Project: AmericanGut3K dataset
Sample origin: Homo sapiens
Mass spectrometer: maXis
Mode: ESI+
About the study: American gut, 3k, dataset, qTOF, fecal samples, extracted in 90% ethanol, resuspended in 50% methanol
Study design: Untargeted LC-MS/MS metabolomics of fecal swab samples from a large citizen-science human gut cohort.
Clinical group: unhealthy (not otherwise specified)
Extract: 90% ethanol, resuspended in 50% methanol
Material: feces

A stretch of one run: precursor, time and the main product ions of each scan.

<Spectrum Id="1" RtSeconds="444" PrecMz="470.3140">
<mz>97.101 133.088 146.096 199.124 249.221 283.262 284.268 333.200 377.219 467.370</mz>
<intensity>74 94 45 45 59 1000 245 53 62 64</intensity>
</Spectrum>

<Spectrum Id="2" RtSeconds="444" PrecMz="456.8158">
<mz>89.061 124.080 133.085 177.113 221.136 223.162 239.235 283.262 284.267 401.346</mz>
<intensity>120 46 96 118 50 46 93 1000 152 46</intensity>
</Spectrum>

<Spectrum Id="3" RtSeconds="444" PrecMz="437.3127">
<mz>89.057 98.983 109.100 116.993 133.084 134.090 177.112 239.242 283.263 377.262</mz>
<intensity>56 382 70 104 209 55 105 67 1000 63</intensity>
</Spectrum>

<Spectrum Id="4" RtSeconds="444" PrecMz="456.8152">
<mz>113.137 133.081 137.132 151.100 155.091 283.262 284.264 307.264 416.275 430.793</mz>
<intensity>155 199 103 141 124 1000 148 141 100 134</intensity>
</Spectrum>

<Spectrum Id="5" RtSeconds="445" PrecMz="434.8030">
<mz>81.068 89.059 97.102 98.984 133.083 174.075 251.077 255.235 283.262 433.294</mz>
<intensity>144 94 111 593 158 97 158 108 1000 111</intensity>
</Spectrum>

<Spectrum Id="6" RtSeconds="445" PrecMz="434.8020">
<mz>89.058 95.087 98.984 133.084 188.102 239.239 283.260 296.183 346.233 409.293</mz>
<intensity>260 141 813 146 131 199 1000 96 136 134</intensity>
</Spectrum>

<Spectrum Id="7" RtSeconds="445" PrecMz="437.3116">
<mz>98.984 102.068 109.100 124.079 133.088 283.265 284.265 301.300 377.264 424.157</mz>
<intensity>1000 128 76 93 208 724 158 98 126 87</intensity>
</Spectrum>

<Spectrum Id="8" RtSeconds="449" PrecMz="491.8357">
<mz>133.085 160.963 182.107 261.179 283.262 284.270 305.194 309.279 310.287 489.300</mz>
<intensity>66 54 54 70 1000 177 54 255 75 80</intensity>
</Spectrum>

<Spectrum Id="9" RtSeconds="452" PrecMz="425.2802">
<mz>177.111 178.090 261.178 281.133 299.278 380.302 422.377 423.381</mz>
<intensity>500 433 350 400 383 333 833 1000</intensity>
</Spectrum>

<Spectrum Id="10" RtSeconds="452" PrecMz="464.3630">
<mz>149.134 209.099 210.143 215.142 220.106 283.262 284.263 285.273 323.274 447.332</mz>
<intensity>63 130 81 81 61 1000 303 75 65 102</intensity>
</Spectrum>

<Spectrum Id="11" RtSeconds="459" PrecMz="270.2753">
<mz>85.100 163.153 169.084 210.115 244.903 270.279</mz>
<intensity>64 82 35 41 47 1000</intensity>
</Spectrum>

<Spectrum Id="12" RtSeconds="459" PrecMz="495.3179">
<mz>283.264 284.267</mz>
<intensity>1000 85</intensity>
</Spectrum>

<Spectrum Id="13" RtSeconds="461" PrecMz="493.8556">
<mz>89.056 91.073 117.092 133.085 142.095 166.093 283.263 284.266 477.383 485.333</mz>
<intensity>137 59 61 155 69 122 1000 114 124 66</intensity>
</Spectrum>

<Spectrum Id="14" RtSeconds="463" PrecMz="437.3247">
<mz>89.057 98.982 128.073 169.147 228.201 267.169 315.188 356.695 379.207 437.327</mz>
<intensity>71 914 62 62 62 101 69 64 69 1000</intensity>
</Spectrum>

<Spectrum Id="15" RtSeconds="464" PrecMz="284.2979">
<mz>96.881 102.093 118.080 123.121 155.975 158.155 219.058 226.887 247.231 282.121</mz>
<intensity>659 809 553 575 702 1000 766 447 489 468</intensity>
</Spectrum>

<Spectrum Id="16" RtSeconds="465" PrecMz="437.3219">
<mz>98.983 116.995 177.145 195.996 231.218 316.741 420.329 437.326</mz>
<intensity>926 58 45 39 52 39 62 1000</intensity>
</Spectrum>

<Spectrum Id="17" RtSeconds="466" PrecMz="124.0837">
<mz>81.075 124.085</mz>
<intensity>74 1000</intensity>
</Spectrum>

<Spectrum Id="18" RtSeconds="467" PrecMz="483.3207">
<mz>122.959 225.184 255.236 311.295 339.755 341.291 439.218 480.163 481.273 481.354</mz>
<intensity>92 59 76 92 61 97 66 112 76 1000</intensity>
</Spectrum>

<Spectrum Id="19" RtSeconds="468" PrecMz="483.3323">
<mz>89.057 127.145 192.184 341.313 410.692 415.747 480.549 481.261 481.350 483.328</mz>
<intensity>78 91 91 88 78 78 81 113 1000 642</intensity>
</Spectrum>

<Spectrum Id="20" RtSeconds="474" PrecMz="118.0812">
<mz>100.111</mz>
<intensity>1000</intensity>
</Spectrum>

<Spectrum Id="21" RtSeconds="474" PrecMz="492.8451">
<mz>89.057 133.086 165.089 177.110 227.191 297.272 311.294 312.296 313.294 360.295</mz>
<intensity>61 179 59 108 41 51 1000 148 44 44</intensity>
</Spectrum>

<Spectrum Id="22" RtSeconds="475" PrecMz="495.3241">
<mz>89.058 133.084 177.111 221.139 267.268 311.294 312.298 495.322</mz>
<intensity>134 151 71 58 48 957 145 1000</intensity>
</Spectrum>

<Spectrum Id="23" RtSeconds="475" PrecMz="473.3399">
<mz>89.058 133.084 146.092 177.116 221.144 227.202 311.295 312.299 470.363 471.315</mz>
<intensity>226 239 74 80 95 139 1000 372 70 270</intensity>
</Spectrum>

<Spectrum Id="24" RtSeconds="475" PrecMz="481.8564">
<mz>133.091 147.072 166.063 199.128 311.292 312.298 343.250 349.262 463.413 480.320</mz>
<intensity>132 103 106 122 1000 251 103 106 116 177</intensity>
</Spectrum>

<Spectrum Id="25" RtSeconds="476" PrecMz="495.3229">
<mz>89.058 133.085 155.097 177.108 267.270 311.294 312.298 495.324</mz>
<intensity>96 103 24 36 63 549 148 1000</intensity>
</Spectrum>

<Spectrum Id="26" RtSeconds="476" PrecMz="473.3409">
<mz>89.058 133.084 165.097 177.112 221.136 227.203 267.269 311.294 312.297 471.324</mz>
<intensity>215 138 48 96 77 51 56 1000 194 118</intensity>
</Spectrum>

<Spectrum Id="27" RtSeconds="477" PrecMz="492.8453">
<mz>89.058 133.089 177.112 210.117 254.139 267.267 311.293 312.298 484.334 484.839</mz>
<intensity>66 71 72 90 85 101 1000 199 68 72</intensity>
</Spectrum>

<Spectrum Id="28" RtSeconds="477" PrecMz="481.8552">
<mz>81.067 133.086 228.205 239.146 311.296 312.292 411.358 463.408 464.398 479.264</mz>
<intensity>101 181 91 93 1000 155 82 155 120 76</intensity>
</Spectrum>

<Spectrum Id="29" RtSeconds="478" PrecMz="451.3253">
<mz>89.058 111.117 133.083 171.139 177.107 204.234 227.196 311.289 312.291 313.304</mz>
<intensity>171 89 103 265 127 165 121 1000 375 121</intensity>
</Spectrum>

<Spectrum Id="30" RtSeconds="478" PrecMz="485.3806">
<mz>97.098 110.103 158.102 184.987 311.293 312.300 313.308 468.205 482.378 485.378</mz>
<intensity>74 69 67 67 532 105 65 67 63 1000</intensity>
</Spectrum>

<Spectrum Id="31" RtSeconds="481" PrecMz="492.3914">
<mz>87.042 89.060 165.088 311.294 312.298 313.297</mz>
<intensity>79 50 73 1000 329 117</intensity>
</Spectrum>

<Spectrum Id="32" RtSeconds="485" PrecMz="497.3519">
<mz>98.987 109.062 165.087 187.059 297.280 453.772 486.658 494.561 495.336 495.570</mz>
<intensity>288 135 476 200 171 229 194 1000 177 424</intensity>
</Spectrum>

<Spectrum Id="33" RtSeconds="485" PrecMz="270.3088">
<mz>270.276 270.315</mz>
<intensity>338 1000</intensity>
</Spectrum>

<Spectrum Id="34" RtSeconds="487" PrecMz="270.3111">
<mz>97.102 129.069 137.128 190.003 200.239 251.206 261.982 270.311</mz>
<intensity>53 55 65 39 45 55 33 1000</intensity>
</Spectrum>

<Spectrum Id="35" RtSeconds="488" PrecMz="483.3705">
<mz>123.115 177.120 229.047 261.023 300.282 399.205 416.381 443.065 481.362 483.366</mz>
<intensity>30 36 46 26 36 33 29 30 102 1000</intensity>
</Spectrum>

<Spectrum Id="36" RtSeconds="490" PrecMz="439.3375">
<mz>98.983 175.126 181.998 261.246 310.114 368.343 381.166 423.335 423.867 439.336</mz>
<intensity>32 33 52 32 32 32 34 36 40 1000</intensity>
</Spectrum>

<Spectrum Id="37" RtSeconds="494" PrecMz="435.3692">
<mz>98.983 116.996 145.098 163.151 192.840 194.997 198.986 311.284 312.296 417.381</mz>
<intensity>1000 53 45 54 47 48 67 152 70 47</intensity>
</Spectrum>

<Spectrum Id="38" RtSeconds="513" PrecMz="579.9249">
<mz>101.093 115.110 157.130 165.108 255.162 271.150 283.174 311.294 330.240 577.491</mz>
<intensity>1000 689 655 759 965 759 672 707 965 655</intensity>
</Spectrum>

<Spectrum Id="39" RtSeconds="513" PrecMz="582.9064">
<mz>115.114 116.033 157.131 173.153 283.262 311.289 519.407 579.926 580.607 582.915</mz>
<intensity>255 234 241 476 290 579 248 324 234 1000</intensity>
</Spectrum>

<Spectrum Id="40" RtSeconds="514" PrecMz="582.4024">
<mz>115.110 173.153 185.137 207.246 311.296 389.249 403.666 441.187 565.547 582.407</mz>
<intensity>125 239 97 102 207 112 97 107 105 1000</intensity>
</Spectrum>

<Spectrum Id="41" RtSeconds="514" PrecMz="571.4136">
<mz>81.031 115.110 117.090 173.153 175.136 185.135 227.201 243.175 569.316 569.401</mz>
<intensity>404 1000 222 757 208 374 203 267 190 377</intensity>
</Spectrum>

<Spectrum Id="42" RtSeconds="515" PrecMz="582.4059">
<mz>173.152 214.155 227.198 243.174 283.238 289.229 311.292 579.941 580.392 580.436</mz>
<intensity>627 585 755 1000 479 574 489 691 532 776</intensity>
</Spectrum>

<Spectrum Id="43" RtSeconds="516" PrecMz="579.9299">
<mz>87.043 117.092 185.134 226.225 227.203 233.210 354.717 356.308 568.958 579.935</mz>
<intensity>681 681 507 594 1000 638 522 551 536 580</intensity>
</Spectrum>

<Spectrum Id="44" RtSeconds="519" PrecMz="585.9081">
<mz>115.073 133.082 199.171 227.199 311.301 486.318 582.390 582.906 583.367 585.911</mz>
<intensity>125 102 106 1000 168 135 166 191 146 580</intensity>
</Spectrum>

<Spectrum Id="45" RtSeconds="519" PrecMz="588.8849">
<mz>81.070 151.018 199.164 208.893 215.158 227.199 233.188 585.913 586.400 588.886</mz>
<intensity>120 102 102 120 99 1000 120 297 204 727</intensity>
</Spectrum>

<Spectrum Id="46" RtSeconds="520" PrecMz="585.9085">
<mz>199.168 227.201 228.203 301.199 311.290 359.284 582.903 583.430 583.936 585.909</mz>
<intensity>102 1000 222 104 107 89 109 105 164 247</intensity>
</Spectrum>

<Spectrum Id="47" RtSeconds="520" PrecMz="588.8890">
<mz>117.092 227.201 229.206 233.179 255.235 491.324 585.925 586.410 586.912 588.893</mz>
<intensity>228 1000 170 201 130 139 290 376 312 661</intensity>
</Spectrum>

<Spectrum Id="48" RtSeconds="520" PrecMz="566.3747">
<mz>81.068 167.141 227.201 265.249 281.299 282.284 283.265 310.308 564.389 566.371</mz>
<intensity>134 121 733 376 114 456 379 285 309 1000</intensity>
</Spectrum>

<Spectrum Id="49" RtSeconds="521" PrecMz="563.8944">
<mz>227.200 265.251 282.279 283.258 309.367 310.307 310.330 327.337 561.324 562.339</mz>
<intensity>1000 168 251 202 109 109 111 116 553 183</intensity>
</Spectrum>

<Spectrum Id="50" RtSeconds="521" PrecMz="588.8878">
<mz>148.927 199.172 215.149 227.198 228.205 585.905 586.039 586.421 587.250 588.890</mz>
<intensity>292 638 462 1000 792 377 323 685 338 862</intensity>
</Spectrum>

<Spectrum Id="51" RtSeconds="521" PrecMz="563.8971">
<mz>123.116 153.129 227.200 247.241 265.254 282.280 283.274 310.310 561.321 562.329</mz>
<intensity>218 200 1000 267 529 747 333 538 502 191</intensity>
</Spectrum>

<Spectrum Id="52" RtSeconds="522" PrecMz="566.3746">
<mz>81.069 227.200 283.260 284.267 310.314 311.302 563.380 563.899 564.397 566.368</mz>
<intensity>106 370 118 75 106 77 92 129 85 1000</intensity>
</Spectrum>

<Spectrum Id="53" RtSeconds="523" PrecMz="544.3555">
<mz>87.045 155.939 186.122 227.162 227.203 293.226 345.713 429.243 529.378 544.358</mz>
<intensity>482 263 333 219 623 211 228 272 430 1000</intensity>
</Spectrum>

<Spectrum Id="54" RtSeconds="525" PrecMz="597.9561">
<mz>81.030 115.110 117.089 173.153 175.132 185.135 214.157 231.191 243.179 289.235</mz>
<intensity>395 766 438 1000 281 201 348 374 562 211</intensity>
</Spectrum>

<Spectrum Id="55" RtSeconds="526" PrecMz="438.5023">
<mz>87.046 88.045 98.983 116.993 199.171 234.185 283.169 361.138 422.436 438.502</mz>
<intensity>71 55 1000 45 55 43 47 66 61 640</intensity>
</Spectrum>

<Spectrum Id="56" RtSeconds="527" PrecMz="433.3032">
<mz>98.983 164.979 165.053 167.069 198.992 213.006 214.978 267.169 431.356 433.299</mz>
<intensity>1000 65 70 124 90 87 129 79 105 249</intensity>
</Spectrum>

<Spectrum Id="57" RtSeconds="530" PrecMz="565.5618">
<mz>81.068 265.249 282.278 283.265 299.304 310.311 311.312 327.335 563.387 565.566</mz>
<intensity>232 375 938 243 311 616 366 217 393 1000</intensity>
</Spectrum>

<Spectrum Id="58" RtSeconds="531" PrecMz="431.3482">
<mz>98.985 112.121 139.077 167.041 167.067 267.102 376.224 429.278 429.373 431.354</mz>
<intensity>193 97 97 122 134 105 122 190 196 1000</intensity>
</Spectrum>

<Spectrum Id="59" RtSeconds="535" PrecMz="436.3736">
<mz>98.983 116.997 267.174</mz>
<intensity>1000 59 103</intensity>
</Spectrum>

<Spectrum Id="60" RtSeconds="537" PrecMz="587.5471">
<mz>117.091 118.093 160.097 189.121 203.099 279.877 311.293 584.924 585.389 587.554</mz>
<intensity>85 66 68 64 78 70 167 82 78 1000</intensity>
</Spectrum>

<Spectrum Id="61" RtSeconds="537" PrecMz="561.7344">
<mz>281.294 282.279 283.279 299.307 309.326 310.311 311.320 327.337 559.382</mz>
<intensity>211 869 65 142 147 1000 46 220 158</intensity>
</Spectrum>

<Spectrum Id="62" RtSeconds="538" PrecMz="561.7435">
<mz>175.132 281.295 282.279 299.308 309.328 310.310 311.308 327.336 559.385 559.508</mz>
<intensity>69 142 996 116 164 1000 118 217 135 59</intensity>
</Spectrum>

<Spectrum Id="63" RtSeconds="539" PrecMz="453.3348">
<mz>79.053 87.042 98.978 151.141 181.946 187.036 188.042 450.411 451.323 453.341</mz>
<intensity>97 78 159 74 68 337 91 142 65 1000</intensity>
</Spectrum>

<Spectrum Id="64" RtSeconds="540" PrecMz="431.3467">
<mz>85.103 98.982 151.073 165.090 167.068 189.090 190.900 429.297 429.336 431.352</mz>
<intensity>181 477 143 206 387 121 138 126 128 1000</intensity>
</Spectrum>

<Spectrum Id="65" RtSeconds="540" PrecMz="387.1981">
<mz>92.063 118.029 126.100 339.128 341.043 341.197 385.259 387.195</mz>
<intensity>107 54 73 76 50 57 249 1000</intensity>
</Spectrum>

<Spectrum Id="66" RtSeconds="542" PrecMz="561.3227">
<mz>281.296 282.279 283.281 299.302 309.324 310.308 311.310 327.335 559.394 561.328</mz>
<intensity>119 1000 72 69 126 800 51 142 96 128</intensity>
</Spectrum>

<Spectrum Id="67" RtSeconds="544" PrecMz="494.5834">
<mz>98.984 116.993 187.035 247.761 270.312 283.266 291.171 435.363 453.329 455.372</mz>
<intensity>1000 283 924 162 167 157 131 172 581 162</intensity>
</Spectrum>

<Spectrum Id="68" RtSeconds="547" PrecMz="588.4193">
<mz>117.097 131.076 175.136 186.131 235.125 297.007 310.314 311.293 585.392 588.412</mz>
<intensity>561 488 634 488 439 439 451 683 427 1000</intensity>
</Spectrum>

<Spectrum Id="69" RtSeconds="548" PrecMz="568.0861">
<mz>281.291 282.279 283.282 299.306 309.324 310.311 311.314 327.338 565.568 566.568</mz>
<intensity>143 706 163 234 100 747 155 166 1000 689</intensity>
</Spectrum>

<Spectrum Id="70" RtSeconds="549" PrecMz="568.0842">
<mz>281.296 282.279 283.284 299.305 309.329 310.312 311.313 327.335 565.567 566.568</mz>
<intensity>104 952 265 163 122 1000 176 129 807 374</intensity>
</Spectrum>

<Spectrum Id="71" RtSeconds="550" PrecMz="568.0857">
<mz>281.294 282.278 283.284 299.306 309.325 310.310 311.315 327.339 565.567 566.573</mz>
<intensity>192 1000 232 251 194 889 267 154 744 377</intensity>
</Spectrum>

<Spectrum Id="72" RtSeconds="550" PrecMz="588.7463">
<mz>81.029 115.077 135.096 233.176 247.831 261.221 271.154 311.305 545.312 586.414</mz>
<intensity>843 614 471 643 1000 614 528 486 486 500</intensity>
</Spectrum>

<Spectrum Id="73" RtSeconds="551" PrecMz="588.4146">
<mz>81.068 98.981 117.091 157.119 175.135 256.842 308.299 352.235 392.224 585.385</mz>
<intensity>662 581 1000 549 694 565 629 645 613 581</intensity>
</Spectrum>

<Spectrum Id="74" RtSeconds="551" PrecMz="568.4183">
<mz>281.299 282.279 283.284 299.309 309.322 310.310 311.315 327.336 565.567 566.568</mz>
<intensity>108 958 214 98 144 1000 139 144 792 391</intensity>
</Spectrum>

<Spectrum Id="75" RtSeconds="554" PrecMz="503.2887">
<mz>149.090 165.093 165.925 223.175 399.141 457.279 500.396 500.450 501.313 501.448</mz>
<intensity>317 1000 396 357 307 337 277 772 505 317</intensity>
</Spectrum>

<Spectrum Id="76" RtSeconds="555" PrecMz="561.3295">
<mz>124.088 282.279 299.305 310.308 327.350 515.318 559.288 559.378 559.524 561.330</mz>
<intensity>241 685 133 1000 152 159 136 878 338 547</intensity>
</Spectrum>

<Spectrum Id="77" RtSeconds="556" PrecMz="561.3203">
<mz>124.086 281.294 282.280 299.313 309.331 310.311 327.348 559.378 559.512 561.323</mz>
<intensity>150 121 560 104 127 1000 106 696 177 533</intensity>
</Spectrum>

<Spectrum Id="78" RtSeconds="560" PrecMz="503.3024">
<mz>165.093 166.090 191.176 205.121 361.018 412.271 500.456 501.302 501.390 501.454</mz>
<intensity>1000 217 135 166 150 140 145 140 155 306</intensity>
</Spectrum>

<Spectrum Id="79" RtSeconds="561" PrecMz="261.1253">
<mz>83.088 89.059 241.861</mz>
<intensity>1000 848 878</intensity>
</Spectrum>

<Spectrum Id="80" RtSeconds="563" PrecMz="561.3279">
<mz>116.082 156.143 281.299 282.280 299.306 310.311 559.326 559.381 559.518 561.322</mz>
<intensity>84 76 116 547 86 335 157 1000 173 784</intensity>
</Spectrum>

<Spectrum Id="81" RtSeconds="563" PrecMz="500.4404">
<mz>87.041 88.047 98.983 165.091 284.816 337.208 361.142 457.275 457.341 497.492</mz>
<intensity>315 146 228 1000 292 146 146 384 210 178</intensity>
</Spectrum>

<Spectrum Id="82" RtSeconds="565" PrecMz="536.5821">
<mz>87.042 177.018 242.248 281.295 282.279 283.277 299.309 300.317 534.561 536.579</mz>
<intensity>96 69 77 163 562 165 88 71 79 1000</intensity>
</Spectrum>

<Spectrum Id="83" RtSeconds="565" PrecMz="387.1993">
<mz>130.082 196.235 200.158 341.193 377.337 383.234 385.217 385.254 385.353 387.201</mz>
<intensity>73 81 87 124 98 90 146 520 90 1000</intensity>
</Spectrum>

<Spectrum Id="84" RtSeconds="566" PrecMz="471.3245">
<mz>89.053 107.083 117.087 143.086 151.099 163.074 165.089 175.075 363.186 471.329</mz>
<intensity>71 81 61 71 93 71 73 63 58 1000</intensity>
</Spectrum>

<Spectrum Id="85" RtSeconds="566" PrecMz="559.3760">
<mz>87.046 147.102 286.302 437.363 556.385 556.420 556.527 557.356 557.387 559.381</mz>
<intensity>134 97 95 123 128 92 92 100 167 1000</intensity>
</Spectrum>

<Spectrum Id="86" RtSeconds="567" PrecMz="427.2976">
<mz>90.975 165.090 166.089 175.109 192.904 205.123 218.140 321.207 425.289 427.304</mz>
<intensity>53 277 61 111 53 78 102 55 66 1000</intensity>
</Spectrum>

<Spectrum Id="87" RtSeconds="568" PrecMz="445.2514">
<mz>127.055 151.136 165.076 173.820 219.146 369.228 399.239 404.156 442.322 443.334</mz>
<intensity>113 190 208 119 196 131 464 143 250 1000</intensity>
</Spectrum>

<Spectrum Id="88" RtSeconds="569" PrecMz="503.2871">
<mz>137.105 139.141 165.091 166.089 215.142 267.992 457.280 500.447 501.337 501.442</mz>
<intensity>194 194 1000 364 194 224 491 588 321 527</intensity>
</Spectrum>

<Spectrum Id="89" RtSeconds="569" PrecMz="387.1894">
<mz>121.098 226.042 239.997 246.054 329.154 339.349 341.200 368.298 385.251</mz>
<intensity>343 284 388 269 373 582 657 299 1000</intensity>
</Spectrum>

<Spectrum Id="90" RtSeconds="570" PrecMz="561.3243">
<mz>124.084 189.130 282.280 299.301 310.311 480.509 515.327 559.382 559.509 561.325</mz>
<intensity>84 70 138 98 309 65 115 1000 241 404</intensity>
</Spectrum>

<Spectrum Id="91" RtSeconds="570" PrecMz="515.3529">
<mz>90.972 95.048 171.133 177.109 188.908 471.299 473.148 473.254 512.381 515.357</mz>
<intensity>65 72 60 116 76 74 83 69 130 1000</intensity>
</Spectrum>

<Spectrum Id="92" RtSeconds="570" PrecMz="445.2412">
<mz>117.090 167.056 275.084 399.238 424.420 425.312 429.256 443.287 443.334 445.241</mz>
<intensity>66 130 74 269 69 77 61 327 910 1000</intensity>
</Spectrum>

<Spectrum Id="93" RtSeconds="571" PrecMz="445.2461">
<mz>165.088 192.140 266.982 349.402 349.742 371.232 409.271 443.330 443.447 445.241</mz>
<intensity>92 90 87 92 82 136 98 535 87 1000</intensity>
</Spectrum>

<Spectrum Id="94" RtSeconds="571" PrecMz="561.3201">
<mz>282.268 283.262 310.311 393.218 425.250 516.321 558.427 559.383 559.513 561.319</mz>
<intensity>122 145 165 165 105 108 111 1000 236 926</intensity>
</Spectrum>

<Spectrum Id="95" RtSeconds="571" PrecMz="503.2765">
<mz>165.091 166.088 284.200 399.225 409.810 418.956 457.276 500.447 501.332 501.459</mz>
<intensity>1000 536 420 406 362 420 536 942 638 449</intensity>
</Spectrum>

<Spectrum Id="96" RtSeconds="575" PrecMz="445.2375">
<mz>123.111 165.086 205.159 234.122 304.190 341.192 399.233 442.329 443.334 445.240</mz>
<intensity>76 67 58 74 54 56 172 65 237 1000</intensity>
</Spectrum>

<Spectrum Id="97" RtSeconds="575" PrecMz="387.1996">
<mz>85.027 183.002 205.191 234.181 255.233 341.189 342.194 351.286 385.257 387.201</mz>
<intensity>99 71 96 66 99 195 68 68 433 1000</intensity>
</Spectrum>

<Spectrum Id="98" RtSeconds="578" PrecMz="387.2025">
<mz>114.091 177.106 245.992 285.735 338.353 341.182 385.216 385.253 385.292 385.383</mz>
<intensity>417 389 361 236 278 528 597 1000 528 472</intensity>
</Spectrum>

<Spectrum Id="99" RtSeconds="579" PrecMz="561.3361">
<mz>137.106 137.134 179.106 282.280 284.286 515.315 516.328 559.302 559.388 559.528</mz>
<intensity>106 97 103 352 95 252 112 120 1000 269</intensity>
</Spectrum>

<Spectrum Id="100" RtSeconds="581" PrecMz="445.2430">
<mz>147.929 165.095 177.094 226.041 344.998 347.199 399.242 442.391 443.302 445.243</mz>
<intensity>109 83 103 74 77 93 119 106 596 1000</intensity>
</Spectrum>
